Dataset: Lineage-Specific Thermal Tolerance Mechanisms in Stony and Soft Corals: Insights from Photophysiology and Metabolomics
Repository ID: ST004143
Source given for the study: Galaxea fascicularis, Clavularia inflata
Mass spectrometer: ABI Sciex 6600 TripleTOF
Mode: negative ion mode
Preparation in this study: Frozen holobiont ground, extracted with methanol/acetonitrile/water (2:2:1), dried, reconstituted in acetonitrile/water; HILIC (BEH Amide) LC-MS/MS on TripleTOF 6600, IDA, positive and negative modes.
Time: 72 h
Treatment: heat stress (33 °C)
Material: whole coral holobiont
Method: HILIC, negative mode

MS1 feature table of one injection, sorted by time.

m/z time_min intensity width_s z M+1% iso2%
543.2775 1.65 3.6e3 16 - - -
257.0514 1.65 3.5e3 9 - - -
279.0554 1.65 3.1e3 8 - - -
302.0276 1.65 3.0e3 15 - - -
456.2226 1.65 2.7e3 7 - - -
607.1818 1.65 2.5e3 9 - - -
954.5740 1.66 5.7e3 11 - - -
589.2797 1.66 3.8e3 5 - - -
385.0450 1.66 2.8e3 9 - - -
551.2799 1.66 2.8e3 12 - - -
222.0705 1.66 2.4e3 14 - - -
304.0783 1.67 3.7e3 10 - - -
379.1767 1.67 2.4e3 9 - - -
277.0589 1.68 8.4e3 10 - - -
301.1023 1.68 5.9e3 10 - - -
277.1437 1.68 5.1e3 21 - - -
387.1695 1.68 4.2e3 14 - - -
758.4960 1.68 2.3e3 7 - - -
201.1489 1.69 1.7e4 6 - - -
930.6063 1.69 1.5e4 10 - - -
394.2272 1.69 6.3e3 24 - - -
345.0922 1.69 5.3e3 5 - - -
75.0086 1.69 3.4e3 15 - - -
429.0526 1.69 2.5e3 30 - - -
283.0666 1.70 2.6e4 15 1 11 -
1061.5676 1.70 1.5e4 8 1 61 31
1035.5507 1.70 1.2e4 9 1 55 40
869.6322 1.70 8.9e3 7 - - -
623.3397 1.70 7.5e3 9 1 34 -
274.0559 1.70 5.6e3 6 - - -
1059.5515 1.70 4.7e3 9 1 72 -
972.5541 1.70 4.0e3 5 - - -
945.5292 1.70 3.4e3 5 - - -
273.0296 1.70 3.1e3 11 - - -
337.1677 1.70 3.0e3 11 - - -
1033.5463 1.70 3.0e3 6 - - -
943.5386 1.70 2.5e3 9 - - -
103.0035 1.71 3.2e4 14 - - -
173.0301 1.71 6.0e3 8 - - -
295.1537 1.71 4.3e3 19 - - -
